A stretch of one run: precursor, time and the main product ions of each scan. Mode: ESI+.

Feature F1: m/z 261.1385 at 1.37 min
mz,intensity
86.100,234
127.078,581
132.111,877
169.075,989
221.969,724
243.022,856
244.949,999
245.073,775

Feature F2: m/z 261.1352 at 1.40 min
mz,intensity
86.098,68
132.101,194
160.083,70
168.924,49
170.117,45
198.112,69
211.891,43
228.988,83
232.937,49
233.074,55
236.941,41
239.035,107
243.095,39
244.113,112
245.067,52
245.118,61
259.124,31
261.132,999

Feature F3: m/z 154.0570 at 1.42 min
mz,intensity
88.017,119
106.991,68
119.035,87
125.003,204
132.044,169
134.968,35
136.091,12
141.049,81
148.986,22
154.056,999

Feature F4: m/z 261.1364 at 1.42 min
mz,intensity
84.047,111
97.100,227
130.049,261
132.105,999
198.111,312
211.077,126
217.074,214
233.069,139
237.066,39
243.221,53
244.120,96
245.064,111
251.928,145

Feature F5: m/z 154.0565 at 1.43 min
mz,intensity
117.939,115
119.004,54
123.153,22
132.046,204
136.071,69
140.989,81
141.045,158
154.057,999

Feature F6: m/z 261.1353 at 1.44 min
mz,intensity
86.097,54
109.027,27
130.049,35
132.102,129
170.119,46
191.003,22
205.039,46
217.050,15
218.142,29
220.061,31
230.995,16
231.085,25
234.058,18
237.062,24
244.117,41
245.074,36
245.117,21
261.132,999

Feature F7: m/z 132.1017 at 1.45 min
mz,intensity
86.098,831
94.939,171
113.967,441
132.104,999

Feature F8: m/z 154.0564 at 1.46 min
mz,intensity
100.936,109
119.003,112
119.034,140
125.006,181
132.040,116
134.989,79
136.072,180
149.981,122
154.057,999

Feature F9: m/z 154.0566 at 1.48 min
mz,intensity
98.977,77
106.994,86
110.030,68
113.000,59
119.005,97
119.032,33
125.005,89
132.045,168
135.993,81
136.075,158
141.049,85
154.057,999

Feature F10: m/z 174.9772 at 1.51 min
mz,intensity
154.057,999
154.086,95
154.153,70
158.969,91
174.981,708

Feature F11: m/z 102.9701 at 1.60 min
mz,intensity
84.961,999
88.022,320
91.029,105
97.028,301

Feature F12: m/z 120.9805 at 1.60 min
mz,intensity
84.958,999
97.028,292
98.034,360
102.967,135
120.980,215

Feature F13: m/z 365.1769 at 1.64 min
mz,intensity
151.038,90
175.060,77
247.086,53
263.082,56
265.140,79
293.015,37
300.885,27
303.082,66
339.079,91
347.896,37
359.676,36
363.164,56
365.179,999

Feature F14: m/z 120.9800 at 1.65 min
mz,intensity
84.960,858
102.972,627
105.002,150
120.981,999

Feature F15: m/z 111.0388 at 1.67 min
mz,intensity
79.017,999
87.004,332
97.033,403
100.034,229

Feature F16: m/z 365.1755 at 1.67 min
mz,intensity
157.089,64
166.959,66
183.114,36
233.077,62
257.089,66
303.094,112
319.136,43
321.119,53
331.213,70
347.049,50
347.313,64
356.013,36
363.227,56
365.180,999

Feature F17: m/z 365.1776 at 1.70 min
mz,intensity
303.088,43
304.936,60
315.181,32
330.917,60
336.884,75
345.886,81
347.180,41
348.878,77
363.160,44
365.179,999

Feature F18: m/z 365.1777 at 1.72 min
mz,intensity
89.060,79
157.090,68
157.128,59
203.134,71
211.934,54
238.034,48
239.245,52
303.890,49
322.002,85
325.265,57
329.904,102
342.909,45
347.331,83
353.879,55
359.251,43
363.157,93
363.225,50
365.177,999

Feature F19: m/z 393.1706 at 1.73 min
mz,intensity
132.098,98
149.021,30
149.159,23
224.076,194
237.060,111
271.046,61
282.871,63
325.209,61
333.152,121
354.864,67
368.376,106
372.895,158
393.172,999

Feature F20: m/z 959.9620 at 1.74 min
mz,intensity
320.922,70
442.730,22
654.826,69
731.717,99
769.967,42
784.671,32
797.778,47
921.980,48
929.984,44
935.116,82
941.985,67
948.084,36
958.019,128
959.975,999

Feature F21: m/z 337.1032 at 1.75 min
mz,intensity
101.060,201
229.116,210
258.892,266
269.940,343
279.142,157
291.112,219
292.688,59
310.903,263
313.990,488
335.125,216
335.170,508
335.235,207
337.105,999

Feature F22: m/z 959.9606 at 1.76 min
mz,intensity
274.942,96
322.934,153
587.224,136
606.676,73
615.850,160
727.413,69
745.712,73
748.713,94
798.716,66
800.932,97
804.305,70
819.023,87
854.683,90
902.013,220
951.648,126
958.020,160
958.138,83
959.970,999

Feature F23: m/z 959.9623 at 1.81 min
mz,intensity
366.139,135
385.147,111
471.126,90
592.741,133
601.942,157
664.951,175
769.098,214
769.967,70
801.762,227
817.799,208
843.988,125
910.633,223
950.011,109
957.966,98
958.041,107
959.968,999

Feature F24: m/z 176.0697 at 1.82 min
mz,intensity
89.939,209
106.993,335
138.992,94
140.960,410
154.056,542
154.079,47
155.051,279
156.961,117
158.969,211
166.067,253
176.069,999

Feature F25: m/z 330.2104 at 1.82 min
mz,intensity
95.083,87
107.071,94
133.085,104
134.093,88
149.059,102
151.095,109
163.100,55
195.136,110
225.125,96
277.050,46
285.088,66
287.044,80
308.919,55
313.191,999
314.192,195

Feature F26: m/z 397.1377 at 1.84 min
mz,intensity
175.025,51
193.042,39
209.052,44
219.054,94
233.074,66
237.063,66
237.085,54
263.083,113
289.092,53
307.107,165
331.886,30
349.123,41
350.930,72
351.133,999
352.135,194
354.673,31
370.410,57
395.055,33

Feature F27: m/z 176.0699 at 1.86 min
mz,intensity
105.075,62
106.992,97
125.002,103
132.042,97
136.083,73
138.965,60
145.052,76
154.057,332
155.114,28
156.978,89
158.974,59
159.003,69
159.031,42
159.123,13
174.081,16
176.070,999

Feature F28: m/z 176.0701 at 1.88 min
mz,intensity
129.023,64
132.042,101
154.056,605
154.107,28
159.055,25
176.070,999

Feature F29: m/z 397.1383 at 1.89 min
mz,intensity
189.044,52
219.054,32
245.068,41
263.080,66
264.080,31
307.105,197
333.134,32
351.135,999
352.136,118
353.146,77
354.137,33

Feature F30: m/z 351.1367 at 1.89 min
mz,intensity
112.990,90
155.067,95
166.063,106
189.038,67
196.135,120
236.869,73
263.080,30
264.955,111
273.050,100
274.343,29
278.864,77
281.088,47
310.057,92
314.881,86
349.148,218
349.195,188
349.245,128
351.134,999

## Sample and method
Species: Homo sapiens
Acquired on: maXis
Extract: ethanol-water 1:1
Clinical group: healthy
Method: C18 reverse phase, ESI positive, maXis
Material: facial skin swab
Dataset: Shiseido skin samples
Tags: skin, beauty products
